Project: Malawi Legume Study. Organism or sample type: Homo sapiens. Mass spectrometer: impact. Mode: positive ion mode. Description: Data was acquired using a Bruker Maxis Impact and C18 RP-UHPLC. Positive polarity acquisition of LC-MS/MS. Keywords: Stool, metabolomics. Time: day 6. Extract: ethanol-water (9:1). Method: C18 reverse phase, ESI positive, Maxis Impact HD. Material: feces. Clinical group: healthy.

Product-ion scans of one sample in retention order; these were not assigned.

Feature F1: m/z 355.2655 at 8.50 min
x=121.0961 y=10; x=172.0858 y=12; x=175.1184 y=10; x=185.1278 y=10; x=194.9917 y=10; x=199.1516 y=11; x=209.1573 y=11; x=218.9237 y=11;
x=310.3134 y=10; x=355.2687 y=100

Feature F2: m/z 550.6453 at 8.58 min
x=184.0755 y=10; x=184.8739 y=9; x=204.1538 y=10; x=282.2835 y=14; x=298.3480 y=100; x=299.3518 y=13; x=417.1581 y=10; x=477.6666 y=10;
x=532.3554 y=10; x=533.4688 y=9

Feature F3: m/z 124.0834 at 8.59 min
x=83.0614 y=2; x=84.0648 y=1; x=107.0619 y=1; x=124.0872 y=100

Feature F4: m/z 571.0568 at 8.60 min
x=81.0335 y=5; x=175.1358 y=4; x=247.2376 y=3; x=282.2929 y=5; x=346.7864 y=4; x=360.2825 y=5; x=536.0336 y=4; x=538.0559 y=4;
x=568.5597 y=3; x=571.0558 y=100

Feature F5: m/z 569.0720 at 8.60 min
x=118.0986 y=73; x=170.0042 y=60; x=186.1253 y=93; x=265.2477 y=56; x=282.2737 y=75; x=312.3159 y=56; x=335.2278 y=65; x=431.1709 y=65;
x=487.4381 y=87; x=566.5488 y=100

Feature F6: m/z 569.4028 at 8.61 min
x=81.0325 y=77; x=117.0912 y=55; x=186.1218 y=75; x=244.1665 y=100; x=253.1191 y=48; x=288.1591 y=63; x=329.1346 y=50; x=401.1820 y=57;
x=484.8850 y=52; x=566.6019 y=50

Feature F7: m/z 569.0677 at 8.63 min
x=81.0293 y=44; x=90.9771 y=26; x=117.0914 y=39; x=184.8913 y=39; x=186.1269 y=100; x=233.1790 y=30; x=282.2766 y=61; x=302.2034 y=30;
x=310.3165 y=37; x=351.1776 y=33

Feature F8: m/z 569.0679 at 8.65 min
x=81.0317 y=100; x=215.1550 y=73; x=247.8277 y=87; x=266.2707 y=85; x=291.2100 y=65; x=317.2208 y=70; x=389.2571 y=95; x=517.0154 y=70;
x=529.0283 y=70; x=566.5604 y=60

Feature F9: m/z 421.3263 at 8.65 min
x=149.0226 y=10; x=176.9820 y=5; x=184.8883 y=6; x=223.1193 y=9; x=250.8618 y=5; x=257.9537 y=8; x=265.9114 y=6; x=352.8072 y=8;
x=419.1743 y=5; x=421.3275 y=100

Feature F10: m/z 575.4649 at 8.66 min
x=232.1210 y=9; x=239.0950 y=9; x=264.2723 y=9; x=295.9027 y=7; x=321.2444 y=8; x=346.7860 y=9; x=504.4323 y=11; x=505.4396 y=9;
x=573.5012 y=16; x=575.4645 y=100

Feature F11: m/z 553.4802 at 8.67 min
x=81.0313 y=6; x=117.0914 y=6; x=175.1331 y=9; x=263.2477 y=5; x=282.2957 y=5; x=296.3370 y=5; x=298.3526 y=11; x=550.6293 y=100;
x=550.7005 y=5; x=551.6312 y=67

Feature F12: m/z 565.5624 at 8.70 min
x=117.0912 y=20; x=226.9527 y=14; x=281.2976 y=21; x=282.2810 y=68; x=309.3375 y=14; x=310.3121 y=100; x=311.3228 y=22; x=562.3858 y=12;
x=563.3774 y=15; x=565.5648 y=44

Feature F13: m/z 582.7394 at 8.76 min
x=80.9475 y=30; x=81.0301 y=19; x=117.0915 y=100; x=175.1285 y=18; x=184.8922 y=32; x=186.1264 y=34; x=215.1453 y=22; x=244.1661 y=23;
x=566.5673 y=19; x=579.4537 y=33

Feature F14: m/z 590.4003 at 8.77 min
x=186.1261 y=11; x=236.2364 y=6; x=264.2709 y=15; x=282.2798 y=4; x=445.2806 y=4; x=576.5679 y=20; x=587.5486 y=88; x=588.4988 y=4;
x=588.5498 y=49; x=590.3996 y=100

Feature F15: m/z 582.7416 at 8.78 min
x=81.0296 y=84; x=117.0928 y=100; x=175.1339 y=80; x=233.1752 y=67; x=244.1687 y=67; x=263.2343 y=64; x=281.2496 y=57; x=286.8532 y=47;
x=331.2353 y=52; x=564.5865 y=48

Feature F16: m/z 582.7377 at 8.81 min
x=80.9462 y=46; x=99.0256 y=40; x=117.0908 y=100; x=118.0946 y=45; x=175.1461 y=39; x=186.1261 y=96; x=215.1412 y=47; x=233.1806 y=54;
x=273.1901 y=68; x=281.2500 y=51

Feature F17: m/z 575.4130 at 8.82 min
x=81.0307 y=23; x=81.0725 y=18; x=108.0852 y=18; x=117.0913 y=52; x=175.1316 y=23; x=186.1262 y=23; x=236.2413 y=27; x=264.2693 y=100;
x=282.2843 y=20; x=575.4132 y=25

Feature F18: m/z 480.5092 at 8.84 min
x=82.9451 y=100; x=97.0638 y=65; x=121.0602 y=60; x=184.8860 y=100; x=217.1572 y=79; x=228.2321 y=56; x=257.2651 y=72; x=375.2127 y=60;
x=403.1424 y=56; x=478.8473 y=63

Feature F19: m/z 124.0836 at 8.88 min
x=83.0614 y=2; x=84.0565 y=1; x=89.0184 y=1; x=94.0725 y=1; x=98.0722 y=1; x=108.0710 y=1; x=124.0868 y=100

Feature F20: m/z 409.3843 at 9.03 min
x=95.0888 y=12; x=121.1012 y=18; x=137.1320 y=18; x=151.1493 y=12; x=177.1630 y=12; x=187.1550 y=14; x=215.1808 y=15; x=245.2263 y=18;
x=285.2516 y=12; x=409.3826 y=100

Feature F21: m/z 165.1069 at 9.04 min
x=117.9594 y=8; x=123.0921 y=6; x=124.0874 y=100; x=125.0723 y=5; x=148.0905 y=4

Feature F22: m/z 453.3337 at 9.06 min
x=90.9758 y=11; x=138.9093 y=7; x=187.0384 y=83; x=188.0371 y=9; x=205.0502 y=13; x=286.8329 y=9; x=302.8265 y=9; x=436.3904 y=8;
x=451.2368 y=10; x=453.3329 y=100

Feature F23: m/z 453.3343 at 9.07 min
x=80.9467 y=3; x=187.0354 y=49; x=188.0386 y=6; x=189.0388 y=2; x=205.0490 y=3; x=284.8121 y=3; x=285.8048 y=2; x=436.4114 y=4;
x=451.3694 y=3; x=453.3317 y=100

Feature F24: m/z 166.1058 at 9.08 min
x=81.0407 y=8; x=84.0445 y=5; x=107.0608 y=16; x=108.0546 y=5; x=124.0868 y=100; x=125.0874 y=13; x=126.0962 y=4; x=148.0885 y=20;
x=150.0634 y=6; x=151.0084 y=6

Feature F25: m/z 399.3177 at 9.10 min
x=118.0403 y=9; x=184.8866 y=24; x=190.9022 y=13; x=196.0795 y=9; x=203.0322 y=9; x=341.2248 y=8; x=352.8000 y=8; x=397.2990 y=13;
x=397.3705 y=11; x=399.3127 y=100

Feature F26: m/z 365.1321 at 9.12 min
x=80.9511 y=7; x=90.9800 y=19; x=137.0583 y=11; x=157.1261 y=11; x=158.9623 y=17; x=182.8920 y=8; x=184.8902 y=14; x=363.1119 y=8;
x=363.1700 y=10; x=365.1374 y=100

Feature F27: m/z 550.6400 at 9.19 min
x=83.0869 y=13; x=101.0900 y=13; x=106.9613 y=13; x=169.0987 y=13; x=184.8875 y=14; x=268.3030 y=36; x=298.3478 y=100; x=327.2161 y=13;
x=443.3697 y=13; x=548.6136 y=14

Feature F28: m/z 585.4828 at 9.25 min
x=184.8988 y=15; x=190.8975 y=14; x=247.8961 y=14; x=252.2717 y=24; x=264.2693 y=42; x=343.8633 y=14; x=582.8640 y=14; x=583.4036 y=22;
x=583.8919 y=55; x=585.4911 y=100

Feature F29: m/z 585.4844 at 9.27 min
x=80.9477 y=22; x=90.9773 y=23; x=158.9617 y=20; x=190.9012 y=16; x=226.9514 y=20; x=284.8116 y=15; x=582.3619 y=25; x=582.8730 y=40;
x=583.9010 y=14; x=585.4828 y=100

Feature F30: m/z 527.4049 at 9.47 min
x=123.0411 y=5; x=245.0924 y=8; x=245.1541 y=25; x=250.2576 y=13; x=251.2558 y=5; x=274.1839 y=5; x=327.2264 y=67; x=328.2326 y=9;
x=525.3568 y=10; x=527.4050 y=100

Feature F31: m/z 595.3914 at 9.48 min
x=232.9064 y=21; x=245.1527 y=27; x=311.2860 y=16; x=327.2287 y=27; x=527.3430 y=11; x=527.4070 y=100; x=528.4059 y=26; x=529.4146 y=10;
x=593.4344 y=12; x=595.3826 y=15

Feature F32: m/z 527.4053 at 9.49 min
x=245.1506 y=33; x=246.1652 y=10; x=311.2966 y=8; x=327.1910 y=9; x=327.2322 y=52; x=328.2347 y=27; x=459.2787 y=7; x=513.5096 y=8;
x=525.4518 y=10; x=527.4064 y=100

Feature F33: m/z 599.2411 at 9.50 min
x=146.9146 y=40; x=175.1444 y=50; x=184.8892 y=36; x=230.8949 y=53; x=232.9105 y=100; x=245.1489 y=34; x=283.2680 y=57; x=528.3985 y=60;
x=531.2544 y=54; x=549.2682 y=42

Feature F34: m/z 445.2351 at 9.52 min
x=158.9661 y=25; x=168.0321 y=11; x=190.0181 y=10; x=255.0546 y=10; x=259.0445 y=11; x=356.0116 y=10; x=389.1653 y=17; x=428.9915 y=10;
x=443.3338 y=100; x=445.2385 y=94

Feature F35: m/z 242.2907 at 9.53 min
x=85.1004 y=54; x=90.9771 y=100; x=175.0318 y=56; x=182.1180 y=56; x=183.1745 y=48; x=184.8841 y=56; x=197.1151 y=73; x=214.1126 y=48

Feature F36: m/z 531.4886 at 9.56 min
x=90.9751 y=3; x=95.0914 y=2; x=149.1012 y=2; x=158.9619 y=5; x=176.9349 y=2; x=193.0010 y=2; x=226.9511 y=17; x=316.9710 y=2;
x=529.5433 y=2; x=531.4854 y=100

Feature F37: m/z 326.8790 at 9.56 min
x=87.9788 y=4; x=90.9769 y=100; x=131.0489 y=4; x=155.1089 y=4; x=158.9631 y=24; x=191.0225 y=6; x=207.1228 y=4; x=237.1423 y=4;
x=255.1147 y=5; x=269.0886 y=5

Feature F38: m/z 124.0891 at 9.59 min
x=83.0603 y=2; x=84.0460 y=1; x=84.0626 y=1; x=97.0639 y=1; x=109.0796 y=1; x=124.0872 y=100

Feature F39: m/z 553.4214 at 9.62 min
x=216.9237 y=3; x=298.3538 y=4; x=299.3484 y=3; x=325.2098 y=3; x=550.6314 y=100; x=551.6320 y=52; x=553.4182 y=15

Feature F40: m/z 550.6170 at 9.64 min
x=218.9173 y=12; x=269.1870 y=13; x=296.3323 y=26; x=298.3496 y=100; x=325.2077 y=15; x=512.9745 y=13; x=525.3242 y=13; x=545.3821 y=15;
x=547.8483 y=15; x=548.6422 y=16

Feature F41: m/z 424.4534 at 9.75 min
x=85.0302 y=6; x=123.0420 y=6; x=172.1637 y=6; x=184.8913 y=10; x=190.9019 y=7; x=226.9586 y=8; x=302.0052 y=10; x=356.2076 y=6;
x=422.4374 y=15; x=424.4507 y=100

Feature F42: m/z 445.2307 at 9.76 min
x=122.9846 y=9; x=140.9774 y=9; x=153.0528 y=11; x=225.1050 y=8; x=240.9689 y=9; x=295.8799 y=9; x=360.3580 y=8; x=369.1872 y=10;
x=443.2556 y=17; x=443.3356 y=100

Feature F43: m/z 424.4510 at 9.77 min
x=90.9764 y=40; x=138.1288 y=4; x=158.9646 y=4; x=190.0215 y=4; x=240.2760 y=4; x=250.9672 y=4; x=258.9765 y=4; x=396.8678 y=5;
x=422.2307 y=5; x=424.4513 y=100

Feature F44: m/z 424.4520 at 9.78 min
x=90.9771 y=17; x=188.0355 y=4; x=193.0078 y=4; x=226.9528 y=5; x=256.2707 y=5; x=259.0031 y=4; x=321.1074 y=6; x=325.1053 y=3;
x=422.4420 y=6; x=424.4559 y=100

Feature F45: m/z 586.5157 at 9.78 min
x=80.9494 y=12; x=81.0705 y=10; x=143.1096 y=9; x=305.2438 y=12; x=347.2490 y=10; x=352.8953 y=11; x=420.8782 y=10; x=583.3622 y=28;
x=583.4738 y=13; x=586.5122 y=100

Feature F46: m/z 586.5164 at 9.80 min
x=169.0089 y=6; x=255.2288 y=6; x=265.2494 y=7; x=283.2690 y=14; x=305.2441 y=16; x=311.2876 y=12; x=385.8475 y=6; x=583.3790 y=13;
x=583.4794 y=9; x=586.5112 y=100

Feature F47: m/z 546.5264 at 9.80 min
x=80.9539 y=32; x=226.9293 y=24; x=244.9351 y=23; x=262.2453 y=32; x=263.2224 y=27; x=263.2596 y=32; x=264.2692 y=100; x=273.0364 y=31;
x=296.3362 y=24; x=298.3504 y=92

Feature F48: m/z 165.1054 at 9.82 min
x=95.0618 y=5; x=107.0597 y=5; x=110.0564 y=4; x=124.0862 y=100; x=125.0666 y=5; x=125.0919 y=14; x=127.1255 y=4; x=148.0890 y=10

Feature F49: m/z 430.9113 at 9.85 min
x=90.9761 y=28; x=158.9664 y=20; x=226.9254 y=14; x=226.9538 y=100; x=319.3008 y=6; x=386.9873 y=7; x=428.3132 y=9; x=429.2781 y=38;
x=429.3140 y=25; x=429.3707 y=7

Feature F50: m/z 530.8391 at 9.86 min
x=90.9735 y=23; x=104.0093 y=8; x=158.9626 y=29; x=168.0396 y=9; x=207.9611 y=10; x=226.9501 y=100; x=323.1682 y=5; x=324.9034 y=12;
x=401.8676 y=6; x=529.0060 y=11

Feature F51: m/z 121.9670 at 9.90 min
x=104.8628 y=10; x=121.9666 y=100

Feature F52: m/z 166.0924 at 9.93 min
x=84.0453 y=10; x=107.0596 y=3; x=124.0872 y=100; x=125.0698 y=11; x=149.0782 y=5; x=154.9830 y=4; x=164.1367 y=5

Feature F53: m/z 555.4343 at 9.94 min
x=226.9516 y=6; x=265.1252 y=7; x=273.1811 y=15; x=327.2304 y=24; x=552.4908 y=7; x=552.6378 y=47; x=553.3455 y=9; x=553.6348 y=14;
x=553.8467 y=17; x=555.4387 y=100

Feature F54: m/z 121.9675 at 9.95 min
x=103.9592 y=4; x=121.9658 y=100

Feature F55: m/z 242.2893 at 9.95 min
x=90.9743 y=12; x=107.9643 y=4; x=158.9665 y=4; x=160.0651 y=3; x=173.9955 y=3; x=218.8405 y=5; x=224.1015 y=5; x=242.2857 y=100

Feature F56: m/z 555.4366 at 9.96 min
x=216.9230 y=6; x=273.1814 y=21; x=274.1770 y=7; x=327.2274 y=19; x=328.2303 y=9; x=552.6454 y=21; x=553.3513 y=14; x=553.6461 y=7;
x=553.8454 y=12; x=555.4359 y=100

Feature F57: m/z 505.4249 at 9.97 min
x=170.9699 y=2; x=190.0140 y=2; x=226.9514 y=2; x=234.0139 y=2; x=305.2406 y=2; x=306.2092 y=2; x=489.7036 y=2; x=503.2873 y=14;
x=503.3572 y=2; x=505.4241 y=100

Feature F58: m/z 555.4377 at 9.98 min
x=90.9762 y=3; x=273.1807 y=30; x=274.1799 y=4; x=327.2289 y=35; x=328.2313 y=14; x=552.6319 y=8; x=553.3466 y=11; x=553.6524 y=5;
x=553.8504 y=4; x=555.4354 y=100

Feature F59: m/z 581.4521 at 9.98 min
x=90.9790 y=9; x=264.2691 y=6; x=299.1614 y=6; x=299.1967 y=36; x=300.1991 y=14; x=327.2231 y=29; x=328.2334 y=9; x=578.6605 y=9;
x=579.6594 y=16; x=581.4501 y=100

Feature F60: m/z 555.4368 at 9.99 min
x=273.1813 y=19; x=274.1856 y=4; x=299.1950 y=3; x=327.2271 y=32; x=328.2325 y=7; x=329.1710 y=2; x=552.6309 y=5; x=553.3472 y=2;
x=553.8416 y=1; x=555.4354 y=100

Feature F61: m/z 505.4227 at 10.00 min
x=124.0901 y=9; x=132.9271 y=8; x=205.0094 y=9; x=300.9662 y=9; x=307.1255 y=9; x=437.9798 y=9; x=438.1443 y=9; x=466.9916 y=10;
x=503.2833 y=61; x=505.4240 y=100

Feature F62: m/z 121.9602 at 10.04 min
x=83.0646 y=100

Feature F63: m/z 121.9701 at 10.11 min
x=107.0616 y=14; x=121.9668 y=100

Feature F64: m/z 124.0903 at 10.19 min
x=83.0638 y=1; x=107.0582 y=1; x=124.0868 y=100

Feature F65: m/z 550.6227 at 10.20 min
x=90.9791 y=2; x=152.1882 y=1; x=166.8688 y=1; x=296.3384 y=1; x=298.3477 y=14; x=299.3474 y=3; x=505.0406 y=1; x=509.4059 y=1;
x=533.0732 y=1; x=550.6283 y=100

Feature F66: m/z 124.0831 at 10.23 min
x=83.0605 y=100; x=84.0647 y=16; x=116.9729 y=23

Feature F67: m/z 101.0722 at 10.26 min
x=83.0597 y=4; x=101.0706 y=100

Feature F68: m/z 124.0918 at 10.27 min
x=83.0607 y=100; x=107.0608 y=67

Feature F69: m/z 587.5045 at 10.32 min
x=99.0804 y=19; x=216.9261 y=32; x=226.9529 y=40; x=234.0249 y=27; x=352.9033 y=34; x=453.0059 y=18; x=547.0239 y=27; x=585.4811 y=22;
x=585.5139 y=26; x=587.5132 y=100

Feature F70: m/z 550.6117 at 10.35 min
x=90.9754 y=18; x=200.1198 y=10; x=235.0155 y=9; x=296.3246 y=14; x=298.3485 y=100; x=413.2867 y=9; x=500.4406 y=9; x=530.8539 y=11;
x=548.2733 y=9; x=548.2977 y=11

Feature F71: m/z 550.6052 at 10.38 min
x=90.9733 y=14; x=197.0797 y=13; x=218.1672 y=12; x=270.3127 y=18; x=296.3358 y=23; x=298.3488 y=100; x=299.3512 y=36; x=494.9996 y=13;
x=530.3317 y=20; x=548.4950 y=15

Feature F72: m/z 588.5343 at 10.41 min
x=216.9202 y=6; x=226.9505 y=8; x=235.1693 y=8; x=310.1417 y=5; x=349.2455 y=6; x=494.8920 y=9; x=529.3462 y=6; x=531.2247 y=5;
x=585.5271 y=5; x=588.5317 y=100

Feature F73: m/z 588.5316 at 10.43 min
x=158.9643 y=1; x=198.0112 y=1; x=243.9357 y=1; x=264.2697 y=2; x=352.8997 y=1; x=548.9819 y=2; x=549.1528 y=1; x=585.5201 y=2;
x=585.8898 y=1; x=588.5308 y=100

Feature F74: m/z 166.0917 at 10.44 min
x=83.0595 y=6; x=110.0605 y=4; x=123.0762 y=9; x=123.0957 y=5; x=124.0871 y=100; x=125.0744 y=5; x=148.0894 y=13; x=149.0749 y=5;
x=151.1016 y=4

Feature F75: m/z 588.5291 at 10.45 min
x=158.9693 y=1; x=216.9193 y=2; x=226.9535 y=1; x=272.9805 y=1; x=305.2498 y=2; x=366.0014 y=1; x=503.8281 y=1; x=586.3423 y=1;
x=586.5363 y=1; x=588.5290 y=100

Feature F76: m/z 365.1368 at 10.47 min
x=90.9773 y=36; x=99.0469 y=7; x=108.9869 y=7; x=157.0847 y=8; x=158.9640 y=63; x=172.9763 y=8; x=184.8925 y=11; x=226.9526 y=70;
x=363.1778 y=15; x=365.1385 y=100

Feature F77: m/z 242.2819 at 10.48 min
x=85.1011 y=11; x=90.9754 y=2; x=107.9673 y=4; x=128.1512 y=2; x=168.9150 y=3; x=172.0953 y=2; x=172.9804 y=4; x=175.0362 y=4;
x=210.9613 y=3; x=242.2846 y=100

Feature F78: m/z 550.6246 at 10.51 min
x=128.9029 y=1; x=140.9756 y=1; x=298.3512 y=5; x=299.3618 y=2; x=339.1400 y=1; x=511.0309 y=1; x=520.1429 y=1; x=547.3482 y=1;
x=547.3913 y=1; x=550.6307 y=100

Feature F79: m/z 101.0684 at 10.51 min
x=83.0867 y=9; x=101.0705 y=100

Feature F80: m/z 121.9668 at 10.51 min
x=121.0484 y=8; x=121.0629 y=6; x=121.9666 y=100; x=122.0712 y=6; x=122.0958 y=26
